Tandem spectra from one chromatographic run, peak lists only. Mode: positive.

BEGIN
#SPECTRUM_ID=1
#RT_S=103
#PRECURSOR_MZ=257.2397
MZ=103.0746, relInt=999
MZ=109.0997, relInt=448
MZ=111.0811, relInt=323
MZ=111.1167, relInt=349
MZ=117.0903, relInt=667
MZ=121.1008, relInt=327
MZ=131.1056, relInt=375
MZ=145.1210, relInt=319
MZ=149.1307, relInt=306
MZ=153.1245, relInt=366
MZ=173.1522, relInt=396
MZ=201.1816, relInt=284
MZ=215.1972, relInt=418
MZ=219.2079, relInt=340
END

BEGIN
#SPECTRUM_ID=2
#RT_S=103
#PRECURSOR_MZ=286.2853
MZ=103.0728, relInt=561
MZ=109.0997, relInt=278
MZ=117.0897, relInt=981
MZ=135.1138, relInt=283
MZ=145.1196, relInt=274
MZ=149.1314, relInt=310
MZ=163.1486, relInt=269
MZ=173.1534, relInt=502
MZ=187.1671, relInt=292
MZ=191.1588, relInt=265
MZ=201.1824, relInt=433
MZ=215.1974, relInt=452
MZ=229.2120, relInt=274
MZ=286.2813, relInt=999
END

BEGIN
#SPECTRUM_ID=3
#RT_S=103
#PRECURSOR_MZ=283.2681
MZ=95.0830, relInt=677
MZ=97.0619, relInt=599
MZ=103.0744, relInt=843
MZ=117.0902, relInt=611
MZ=125.0955, relInt=477
MZ=139.1108, relInt=577
MZ=149.1342, relInt=522
MZ=153.1241, relInt=999
MZ=173.1517, relInt=566
MZ=177.1666, relInt=477
MZ=201.1808, relInt=455
MZ=215.2003, relInt=910
MZ=229.2168, relInt=488
MZ=247.2346, relInt=888
END

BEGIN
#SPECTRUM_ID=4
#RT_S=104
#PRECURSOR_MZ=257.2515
MZ=95.0850, relInt=201
MZ=97.1005, relInt=223
MZ=103.0750, relInt=999
MZ=109.1008, relInt=236
MZ=111.0800, relInt=193
MZ=117.0904, relInt=392
MZ=121.1004, relInt=257
MZ=125.0969, relInt=183
MZ=139.1093, relInt=270
MZ=145.1213, relInt=392
MZ=153.1259, relInt=196
MZ=159.1367, relInt=220
MZ=187.1696, relInt=286
MZ=237.2215, relInt=286
END

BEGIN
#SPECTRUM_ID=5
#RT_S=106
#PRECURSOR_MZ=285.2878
MZ=103.0753, relInt=999
MZ=117.0900, relInt=426
MZ=125.0942, relInt=548
MZ=131.1050, relInt=380
MZ=135.1147, relInt=380
MZ=139.1091, relInt=538
MZ=150.1306, relInt=391
MZ=159.1385, relInt=467
MZ=163.1463, relInt=396
MZ=187.1673, relInt=507
MZ=191.1790, relInt=411
MZ=201.1828, relInt=654
MZ=229.2151, relInt=507
MZ=265.2536, relInt=492
END

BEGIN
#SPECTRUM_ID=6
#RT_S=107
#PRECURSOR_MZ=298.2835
MZ=101.0589, relInt=39
MZ=103.0745, relInt=51
MZ=109.1011, relInt=36
MZ=125.0957, relInt=44
MZ=145.1255, relInt=34
MZ=151.1506, relInt=27
MZ=173.1505, relInt=37
MZ=220.2175, relInt=28
MZ=239.2336, relInt=162
MZ=257.2455, relInt=999
MZ=258.2489, relInt=207
MZ=259.2513, relInt=43
MZ=275.2563, relInt=214
MZ=276.2610, relInt=36
END

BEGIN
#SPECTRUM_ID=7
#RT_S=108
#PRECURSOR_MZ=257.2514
MZ=103.0749, relInt=999
MZ=107.0845, relInt=300
MZ=111.0785, relInt=266
MZ=117.0890, relInt=769
MZ=125.0953, relInt=533
MZ=131.1061, relInt=266
MZ=135.1136, relInt=370
MZ=139.1095, relInt=339
MZ=149.1315, relInt=323
MZ=163.1465, relInt=286
MZ=173.1524, relInt=380
MZ=187.1673, relInt=326
MZ=201.1816, relInt=330
MZ=215.2005, relInt=339
END

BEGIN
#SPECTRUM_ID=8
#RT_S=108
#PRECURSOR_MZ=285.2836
MZ=101.0579, relInt=331
MZ=103.0749, relInt=999
MZ=123.1177, relInt=331
MZ=125.0958, relInt=585
MZ=131.1071, relInt=361
MZ=139.1115, relInt=591
MZ=145.1206, relInt=473
MZ=153.1282, relInt=449
MZ=163.1499, relInt=367
MZ=173.1519, relInt=367
MZ=201.1825, relInt=786
MZ=215.1954, relInt=414
MZ=229.2138, relInt=390
MZ=243.2320, relInt=408
END

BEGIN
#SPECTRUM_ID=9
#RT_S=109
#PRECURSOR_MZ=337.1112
MZ=107.0795, relInt=513
MZ=133.0850, relInt=540
MZ=165.9776, relInt=567
MZ=186.0096, relInt=567
MZ=257.2477, relInt=432
MZ=276.2638, relInt=513
MZ=317.1990, relInt=432
MZ=317.2992, relInt=513
MZ=319.1613, relInt=567
MZ=335.1303, relInt=405
MZ=335.2161, relInt=999
END

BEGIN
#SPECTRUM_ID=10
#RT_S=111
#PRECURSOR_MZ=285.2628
MZ=97.0614, relInt=708
MZ=103.0757, relInt=999
MZ=121.0994, relInt=910
MZ=123.1139, relInt=607
MZ=125.0931, relInt=683
MZ=135.1162, relInt=873
MZ=145.1208, relInt=658
MZ=153.1251, relInt=746
MZ=173.1523, relInt=670
MZ=177.1595, relInt=645
MZ=215.1993, relInt=898
MZ=229.2161, relInt=759
MZ=265.2509, relInt=683
MZ=283.1535, relInt=632
END

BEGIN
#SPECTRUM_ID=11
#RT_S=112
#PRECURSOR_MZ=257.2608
MZ=103.0740, relInt=999
MZ=109.0987, relInt=276
MZ=117.0895, relInt=573
MZ=125.0941, relInt=298
MZ=131.1052, relInt=463
MZ=139.1096, relInt=276
MZ=149.1320, relInt=344
MZ=153.1250, relInt=288
MZ=163.1475, relInt=301
MZ=173.1521, relInt=326
MZ=177.1634, relInt=247
MZ=187.1682, relInt=291
MZ=215.1960, relInt=291
MZ=219.2084, relInt=298
END

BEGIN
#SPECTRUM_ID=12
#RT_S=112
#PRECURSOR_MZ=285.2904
MZ=95.0831, relInt=974
MZ=117.0915, relInt=641
MZ=121.0994, relInt=577
MZ=125.0947, relInt=692
MZ=135.1169, relInt=564
MZ=153.1248, relInt=795
MZ=173.1518, relInt=679
MZ=187.1651, relInt=999
MZ=201.1849, relInt=807
MZ=237.2199, relInt=564
MZ=243.2307, relInt=666
MZ=247.2362, relInt=961
MZ=265.2530, relInt=769
MZ=283.2632, relInt=692
END

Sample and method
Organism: Homo sapiens
MS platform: maXis
Material: skin swab
Dataset: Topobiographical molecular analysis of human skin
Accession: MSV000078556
